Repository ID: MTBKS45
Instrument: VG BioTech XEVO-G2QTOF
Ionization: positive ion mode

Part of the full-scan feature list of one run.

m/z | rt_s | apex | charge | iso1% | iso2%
151.096 | 303 | 2.8e2 | - | - | -
207.159 | 303 | 6.6e2 | - | - | -
171.149 | 303 | 3.1e2 | - | - | -
207.065 | 303 | 3.6e2 | - | - | -
133.102 | 303 | 3.9e2 | - | - | -
169.979 | 304 | 3.1e2 | - | - | -
156.965 | 304 | 3.0e2 | - | - | -
182.985 | 305 | 4.0e2 | - | - | -
199.989 | 305 | 3.4e2 | - | - | -
171.994 | 306 | 3.2e2 | - | - | -
574.267 | 306 | 3.1e2 | - | - | -
636.272 | 306 | 3.6e2 | - | - | -
573.270 | 306 | 6.2e2 | 1 | 50 | 24
635.268 | 306 | 5.3e2 | - | - | -
158.005 | 307 | 3.7e2 | - | - | -
287.140 | 307 | 3.0e2 | - | - | -
307.261 | 308 | 2.7e2 | - | - | -
199.988 | 309 | 2.8e2 | - | - | -
182.985 | 309 | 4.3e2 | - | - | -
199.985 | 309 | 4.0e2 | - | - | -
169.977 | 309 | 2.8e2 | - | - | -
207.064 | 309 | 4.6e2 | - | - | -
182.990 | 309 | 3.5e2 | - | - | -
171.150 | 310 | 5.2e2 | - | - | -
335.061 | 310 | 3.1e2 | - | - | -
355.117 | 310 | 3.4e2 | - | - | -
325.107 | 311 | 6.6e2 | - | - | -
112.020 | 311 | 3.9e2 | - | - | -
154.993 | 311 | 3.0e2 | - | - | -
199.986 | 311 | 2.8e2 | - | - | -
171.152 | 311 | 4.5e2 | - | - | -
369.117 | 312 | 3.8e2 | - | - | -
325.101 | 312 | 3.0e2 | - | - | -
182.987 | 312 | 4.3e2 | - | - | -
171.149 | 312 | 3.8e2 | - | - | -
207.064 | 312 | 4.3e2 | - | - | -
159.965 | 313 | 3.5e2 | - | - | -
191.144 | 313 | 4.8e2 | - | - | -
171.992 | 313 | 2.8e2 | - | - | -
182.984 | 313 | 5.1e2 | - | - | -
158.003 | 313 | 4.0e2 | - | - | -
141.957 | 313 | 3.6e2 | - | - | -
199.988 | 314 | 3.9e2 | - | - | -
171.992 | 315 | 4.0e2 | - | - | -
171.152 | 315 | 3.1e2 | - | - | -
154.990 | 316 | 3.9e2 | - | - | -
158.001 | 316 | 3.6e2 | - | - | -
342.267 | 316 | 2.8e2 | - | - | -
336.110 | 316 | 3.8e2 | - | - | -
113.966 | 317 | 3.4e2 | - | - | -
342.272 | 317 | 2.8e2 | - | - | -
158.003 | 317 | 4.2e2 | - | - | -
141.962 | 317 | 3.1e2 | - | - | -
323.259 | 317 | 2.8e2 | - | - | -
369.113 | 317 | 2.8e2 | - | - | -
823.343 | 318 | 3.0e2 | - | - | -
237.117 | 318 | 3.7e2 | - | - | -
543.204 | 318 | 3.5e2 | - | - | -
252.106 | 318 | 3.5e2 | 1 | 16 | -
576.173 | 318 | 3.5e2 | - | - | -
138.126 | 318 | 3.3e2 | - | - | -
218.105 | 318 | 2.9e2 | - | - | -
252.109 | 319 | 4.8e2 | - | - | -
202.127 | 319 | 4.1e2 | - | - | -
451.077 | 319 | 4.0e2 | - | - | -
171.993 | 319 | 3.8e2 | - | - | -
158.002 | 319 | 3.7e2 | - | - | -
238.108 | 319 | 2.8e2 | - | - | -
138.129 | 319 | 4.8e2 | - | - | -
202.126 | 319 | 3.3e2 | 1 | 20 | -
218.103 | 319 | 3.2e2 | - | - | -
169.977 | 319 | 3.2e2 | - | - | -
171.992 | 320 | 3.1e2 | - | - | -
169.980 | 321 | 3.6e2 | - | - | -
154.992 | 321 | 3.9e2 | - | - | -
184.984 | 321 | 2.9e2 | - | - | -
543.198 | 321 | 3.1e2 | 1 | 31 | -
171.995 | 322 | 3.7e2 | - | - | -
199.988 | 322 | 4.4e2 | - | - | -
575.177 | 323 | 5.3e2 | 1 | 38 | -
182.985 | 323 | 5.0e2 | - | - | -
171.992 | 323 | 4.4e2 | - | - | -
323.258 | 324 | 4.5e2 | - | - | -
158.003 | 324 | 3.9e2 | - | - | -
169.978 | 324 | 3.2e2 | - | - | -
137.990 | 324 | 2.8e2 | - | - | -
141.958 | 324 | 6.8e2 | - | - | -
207.066 | 324 | 4.0e2 | - | - | -
128.951 | 324 | 4.0e2 | - | - | -
503.317 | 325 | 4.4e2 | - | - | -
159.964 | 325 | 2.8e2 | - | - | -
154.991 | 325 | 3.0e2 | - | - | -
209.154 | 325 | 4.9e2 | - | - | -
503.323 | 326 | 3.1e2 | - | - | -
113.964 | 326 | 3.3e2 | - | - | -
154.992 | 326 | 3.2e2 | - | - | -
184.986 | 326 | 2.8e2 | - | - | -
182.989 | 326 | 3.0e2 | - | - | -
207.103 | 327 | 2.8e2 | - | - | -
163.112 | 327 | 4.3e2 | - | - | -
189.095 | 328 | 2.9e2 | - | - | -
189.088 | 328 | 3.3e2 | - | - | -
366.040 | 328 | 2.9e2 | - | - | -
159.964 | 328 | 3.3e2 | - | - | -
581.163 | 328 | 4.4e2 | - | - | -
192.146 | 328 | 4.9e2 | - | - | -
189.090 | 328 | 3.6e2 | - | - | -
209.154 | 328 | 3.0e2 | - | - | -
596.123 | 329 | 4.7e2 | - | - | -
596.115 | 329 | 5.8e2 | 1 | 50 | -
335.062 | 329 | 4.4e2 | - | - | -
560.235 | 329 | 3.3e2 | - | - | -
158.003 | 329 | 4.7e2 | - | - | -
169.977 | 329 | 4.1e2 | - | - | -
581.171 | 329 | 5.2e2 | - | - | -
507.187 | 329 | 3.9e2 | - | - | -
110.521 | 329 | 3.0e2 | - | - | -
596.116 | 329 | 4.7e2 | - | - | -
133.100 | 329 | 5.0e2 | - | - | -
141.959 | 330 | 4.2e2 | - | - | -
184.986 | 330 | 3.3e2 | - | - | -
279.091 | 330 | 2.8e2 | - | - | -
421.182 | 330 | 3.1e2 | - | - | -
128.951 | 330 | 3.8e2 | - | - | -
199.987 | 330 | 3.7e2 | - | - | -
113.963 | 330 | 3.5e2 | - | - | -
154.988 | 331 | 3.9e2 | - | - | -
159.967 | 331 | 2.9e2 | - | - | -
111.521 | 331 | 3.8e2 | - | - | -
156.966 | 331 | 3.7e2 | - | - | -
158.004 | 332 | 4.1e2 | - | - | -
171.146 | 332 | 3.0e2 | - | - | -
159.964 | 332 | 3.2e2 | - | - | -
199.990 | 332 | 3.3e2 | - | - | -
169.976 | 333 | 2.9e2 | - | - | -
158.002 | 333 | 3.6e2 | - | - | -
141.959 | 333 | 5.1e2 | - | - | -
113.962 | 333 | 2.8e2 | - | - | -
158.006 | 334 | 3.1e2 | - | - | -
335.062 | 334 | 3.0e2 | - | - | -
154.990 | 334 | 3.6e2 | - | - | -
159.961 | 334 | 2.8e2 | - | - | -
207.139 | 334 | 3.2e2 | - | - | -
128.951 | 335 | 4.0e2 | - | - | -
137.988 | 335 | 3.1e2 | - | - | -
169.981 | 335 | 2.9e2 | - | - | -
199.987 | 335 | 2.9e2 | - | - | -
158.004 | 335 | 4.3e2 | - | - | -
154.992 | 335 | 3.8e2 | - | - | -
171.992 | 336 | 3.4e2 | - | - | -
111.519 | 336 | 2.7e2 | - | - | -
169.976 | 336 | 3.1e2 | - | - | -
137.988 | 336 | 3.2e2 | - | - | -
171.996 | 336 | 3.1e2 | - | - | -
159.963 | 337 | 3.5e2 | - | - | -
182.985 | 337 | 6.0e2 | - | - | -
141.955 | 337 | 4.8e2 | - | - | -
141.959 | 338 | 5.4e2 | - | - | -
171.993 | 338 | 3.1e2 | - | - | -
176.972 | 338 | 3.2e2 | - | - | -
159.962 | 338 | 3.3e2 | - | - | -
169.979 | 339 | 2.9e2 | - | - | -
182.984 | 339 | 4.8e2 | - | - | -
146.064 | 339 | 3.5e2 | - | - | -
199.988 | 339 | 3.6e2 | - | - | -
154.990 | 340 | 4.8e2 | - | - | -
179.103 | 340 | 2.9e2 | - | - | -
169.975 | 340 | 3.0e2 | - | - | -
113.963 | 340 | 3.2e2 | - | - | -
191.144 | 341 | 4.6e2 | - | - | -
154.993 | 341 | 2.9e2 | - | - | -
663.270 | 341 | 5.0e2 | 1 | 29 | -
171.150 | 341 | 3.2e2 | - | - | -
663.261 | 341 | 5.8e2 | 1 | 34 | -
199.987 | 341 | 4.0e2 | - | - | -
601.268 | 341 | 3.2e2 | - | - | -
158.006 | 342 | 2.8e2 | - | - | -
175.118 | 342 | 3.4e2 | - | - | -
171.992 | 342 | 3.2e2 | - | - | -
647.272 | 342 | 3.3e2 | - | - | -
137.988 | 343 | 3.7e2 | - | - | -
182.983 | 343 | 3.8e2 | - | - | -
113.963 | 343 | 3.6e2 | - | - | -
159.964 | 343 | 4.2e2 | - | - | -
184.985 | 343 | 2.9e2 | - | - | -
154.990 | 344 | 3.6e2 | - | - | -
171.994 | 345 | 3.9e2 | - | - | -
169.977 | 345 | 3.8e2 | - | - | -
137.987 | 346 | 3.0e2 | - | - | -
171.993 | 346 | 3.6e2 | - | - | -
182.988 | 347 | 3.8e2 | - | - | -
156.967 | 347 | 2.9e2 | - | - | -
199.986 | 347 | 3.4e2 | - | - | -
159.962 | 348 | 3.6e2 | - | - | -
171.993 | 348 | 3.7e2 | - | - | -
158.003 | 349 | 5.6e2 | - | - | -
159.966 | 349 | 3.1e2 | - | - | -
156.966 | 349 | 2.9e2 | - | - | -
171.995 | 350 | 3.2e2 | - | - | -
113.964 | 350 | 3.7e2 | - | - | -
154.990 | 350 | 3.7e2 | - | - | -
111.522 | 351 | 3.7e2 | - | - | -
128.950 | 351 | 4.3e2 | - | - | -
158.003 | 352 | 4.4e2 | - | - | -
111.519 | 352 | 3.1e2 | - | - | -
141.958 | 352 | 4.9e2 | - | - | -
159.963 | 352 | 2.9e2 | - | - | -
169.978 | 353 | 3.3e2 | - | - | -
182.985 | 354 | 5.6e2 | - | - | -
113.962 | 354 | 3.6e2 | - | - | -
207.066 | 354 | 3.7e2 | - | - | -
199.990 | 355 | 3.7e2 | - | - | -
141.958 | 356 | 5.5e2 | - | - | -
154.991 | 356 | 4.8e2 | - | - | -
171.993 | 356 | 3.8e2 | - | - | -
159.967 | 357 | 3.0e2 | - | - | -
184.985 | 358 | 3.6e2 | - | - | -
128.951 | 359 | 4.9e2 | - | - | -
169.974 | 359 | 3.6e2 | - | - | -
182.985 | 359 | 5.8e2 | - | - | -
199.986 | 359 | 3.6e2 | - | - | -
182.987 | 360 | 4.3e2 | - | - | -
169.978 | 361 | 3.7e2 | - | - | -
184.983 | 362 | 3.2e2 | - | - | -
182.984 | 362 | 5.4e2 | - | - | -
154.990 | 362 | 3.3e2 | - | - | -
110.523 | 363 | 3.2e2 | - | - | -
171.149 | 363 | 3.2e2 | - | - | -
182.985 | 364 | 5.4e2 | - | - | -
184.986 | 364 | 3.5e2 | - | - | -
199.992 | 364 | 3.1e2 | - | - | -
154.989 | 365 | 4.0e2 | - | - | -
113.964 | 365 | 3.3e2 | - | - | -
215.107 | 365 | 2.9e2 | - | - | -
159.966 | 365 | 2.7e2 | - | - | -
199.987 | 366 | 5.0e2 | - | - | -
137.987 | 366 | 3.4e2 | - | - | -
184.983 | 366 | 3.7e2 | - | - | -
158.003 | 366 | 4.5e2 | - | - | -
169.977 | 366 | 3.8e2 | - | - | -
113.964 | 367 | 3.2e2 | - | - | -
171.994 | 369 | 3.5e2 | - | - | -
111.522 | 370 | 3.1e2 | - | - | -
113.966 | 370 | 3.1e2 | - | - | -
158.000 | 371 | 3.5e2 | - | - | -
199.991 | 372 | 4.7e2 | - | - | -
154.991 | 372 | 4.3e2 | - | - | -
159.965 | 372 | 3.3e2 | - | - | -
163.039 | 372 | 4.9e2 | - | - | -
184.985 | 372 | 4.1e2 | - | - | -
184.990 | 373 | 3.0e2 | - | - | -
113.963 | 373 | 3.5e2 | - | - | -
130.009 | 374 | 3.2e2 | - | - | -
128.951 | 374 | 4.3e2 | - | - | -
111.521 | 374 | 2.9e2 | - | - | -
158.003 | 374 | 4.4e2 | - | - | -
137.987 | 374 | 2.8e2 | - | - | -
171.993 | 375 | 4.3e2 | - | - | -
236.940 | 375 | 2.9e2 | - | - | -
110.521 | 375 | 3.1e2 | - | - | -
182.988 | 375 | 4.4e2 | - | - | -
176.973 | 375 | 2.8e2 | - | - | -
130.963 | 376 | 3.4e2 | - | - | -
130.009 | 376 | 3.0e2 | - | - | -
169.979 | 376 | 2.9e2 | - | - | -
184.986 | 377 | 5.4e2 | - | - | -
137.989 | 377 | 2.8e2 | - | - | -
199.988 | 377 | 4.0e2 | - | - | -
226.177 | 377 | 4.6e2 | - | - | -
156.966 | 377 | 3.7e2 | - | - | -
169.976 | 377 | 3.4e2 | - | - | -
226.181 | 377 | 5.6e2 | - | - | -
199.989 | 378 | 4.6e2 | - | - | -
171.152 | 378 | 3.5e2 | - | - | -
137.986 | 378 | 3.1e2 | - | - | -
154.993 | 378 | 4.0e2 | - | - | -
113.964 | 379 | 4.2e2 | - | - | -
171.993 | 379 | 3.8e2 | - | - | -
159.965 | 379 | 3.2e2 | - | - | -
158.003 | 379 | 5.0e2 | - | - | -
186.983 | 379 | 2.8e2 | - | - | -
176.972 | 381 | 2.9e2 | - | - | -
199.986 | 381 | 5.3e2 | - | - | -
199.990 | 381 | 4.2e2 | - | - | -
184.989 | 381 | 3.2e2 | - | - | -
111.520 | 383 | 3.1e2 | - | - | -
199.989 | 383 | 4.5e2 | - | - | -
154.991 | 383 | 4.0e2 | - | - | -
113.963 | 383 | 3.8e2 | - | - | -
137.985 | 383 | 3.8e2 | - | - | -
182.985 | 384 | 4.4e2 | 1 | 9 | -
130.007 | 385 | 2.9e2 | - | - | -
182.985 | 385 | 6.5e2 | - | - | -
171.993 | 385 | 5.2e2 | - | - | -
158.003 | 385 | 3.5e2 | - | - | -
171.151 | 386 | 2.8e2 | - | - | -
182.986 | 386 | 4.8e2 | - | - | -
169.977 | 386 | 3.6e2 | - | - | -
111.521 | 386 | 3.2e2 | - | - | -
184.986 | 387 | 4.5e2 | - | - | -
154.990 | 387 | 3.9e2 | - | - | -
128.950 | 387 | 5.2e2 | - | - | -
158.001 | 388 | 3.9e2 | - | - | -
113.964 | 388 | 3.6e2 | - | - | -
154.993 | 388 | 3.4e2 | - | - | -
112.517 | 388 | 2.8e2 | - | - | -
199.987 | 389 | 4.6e2 | - | - | -
141.963 | 389 | 2.8e2 | - | - | -
111.521 | 389 | 3.2e2 | - | - | -
158.005 | 389 | 3.4e2 | - | - | -
159.966 | 389 | 2.8e2 | - | - | -
171.993 | 389 | 4.4e2 | - | - | -
186.979 | 390 | 3.7e2 | - | - | -
156.964 | 390 | 3.1e2 | - | - | -
182.986 | 390 | 4.8e2 | - | - | -
182.960 | 390 | 2.8e2 | - | - | -
171.997 | 391 | 2.8e2 | - | - | -
128.952 | 391 | 4.3e2 | - | - | -
141.963 | 391 | 3.0e2 | - | - | -
111.518 | 391 | 3.0e2 | - | - | -
128.950 | 392 | 3.7e2 | - | - | -
182.985 | 392 | 4.8e2 | - | - | -
169.981 | 392 | 2.8e2 | - | - | -
169.976 | 392 | 3.5e2 | - | - | -
184.988 | 392 | 3.3e2 | - | - | -
159.967 | 392 | 3.2e2 | - | - | -
113.962 | 393 | 3.2e2 | - | - | -
176.972 | 393 | 2.8e2 | - | - | -
110.519 | 393 | 3.3e2 | - | - | -
199.986 | 393 | 5.4e2 | - | - | -
187.129 | 393 | 2.7e2 | - | - | -
182.985 | 393 | 5.4e2 | - | - | -
128.953 | 393 | 3.9e2 | - | - | -
171.153 | 394 | 3.0e2 | - | - | -
154.989 | 394 | 5.1e2 | - | - | -
169.978 | 394 | 4.1e2 | - | - | -
128.950 | 394 | 3.6e2 | - | - | -
110.520 | 395 | 3.3e2 | - | - | -
159.962 | 395 | 3.0e2 | - | - | -
154.991 | 396 | 4.7e2 | - | - | -
184.985 | 396 | 4.3e2 | - | - | -
137.986 | 396 | 3.6e2 | - | - | -
171.149 | 396 | 3.8e2 | - | - | -
169.974 | 397 | 2.8e2 | - | - | -
139.988 | 397 | 2.8e2 | - | - | -
110.522 | 397 | 3.8e2 | - | - | -
169.977 | 397 | 3.3e2 | - | - | -
199.988 | 398 | 4.1e2 | - | - | -
111.521 | 398 | 4.1e2 | - | - | -
169.975 | 398 | 3.9e2 | - | - | -
182.988 | 399 | 4.6e2 | - | - | -
113.963 | 399 | 3.9e2 | - | - | -
137.988 | 399 | 2.8e2 | - | - | -
110.520 | 399 | 2.9e2 | - | - | -
184.986 | 400 | 5.4e2 | - | - | -
113.966 | 400 | 3.1e2 | - | - | -
171.989 | 400 | 2.9e2 | - | - | -
175.120 | 400 | 2.9e2 | - | - | -
159.964 | 400 | 3.2e2 | - | - | -
137.986 | 401 | 3.1e2 | - | - | -
112.519 | 401 | 3.4e2 | - | - | -
171.994 | 401 | 4.2e2 | - | - | -
199.989 | 401 | 4.6e2 | - | - | -
141.958 | 402 | 4.8e2 | - | - | -
128.953 | 402 | 3.6e2 | - | - | -
159.965 | 402 | 2.9e2 | - | - | -
154.989 | 402 | 3.1e2 | - | - | -
130.008 | 402 | 2.9e2 | - | - | -
128.952 | 402 | 5.1e2 | - | - | -
154.992 | 402 | 4.1e2 | - | - | -
169.978 | 403 | 4.6e2 | - | - | -
199.987 | 403 | 4.5e2 | - | - | -
128.948 | 403 | 3.4e2 | - | - | -
184.986 | 404 | 4.9e2 | - | - | -
137.989 | 404 | 4.2e2 | - | - | -
182.990 | 404 | 3.5e2 | - | - | -
128.949 | 404 | 2.9e2 | - | - | -
182.981 | 404 | 4.1e2 | - | - | -
128.951 | 405 | 3.8e2 | - | - | -
176.969 | 405 | 2.8e2 | - | - | -
199.990 | 406 | 5.1e2 | - | - | -
184.983 | 406 | 3.7e2 | - | - | -
154.990 | 406 | 4.2e2 | - | - | -
110.523 | 406 | 2.9e2 | - | - | -
199.986 | 407 | 3.6e2 | - | - | -
110.521 | 408 | 3.0e2 | - | - | -
184.987 | 408 | 3.7e2 | - | - | -
113.962 | 408 | 3.0e2 | - | - | -
158.002 | 409 | 3.6e2 | - | - | -
182.988 | 409 | 3.2e2 | - | - | -
156.965 | 409 | 2.8e2 | - | - | -
171.991 | 409 | 3.0e2 | - | - | -
111.521 | 410 | 3.7e2 | - | - | -
113.964 | 410 | 3.4e2 | - | - | -
137.988 | 410 | 3.4e2 | - | - | -
184.986 | 411 | 4.9e2 | - | - | -
182.985 | 411 | 5.6e2 | - | - | -
154.993 | 411 | 3.5e2 | - | - | -
159.965 | 411 | 2.8e2 | - | - | -
158.005 | 411 | 3.1e2 | - | - | -
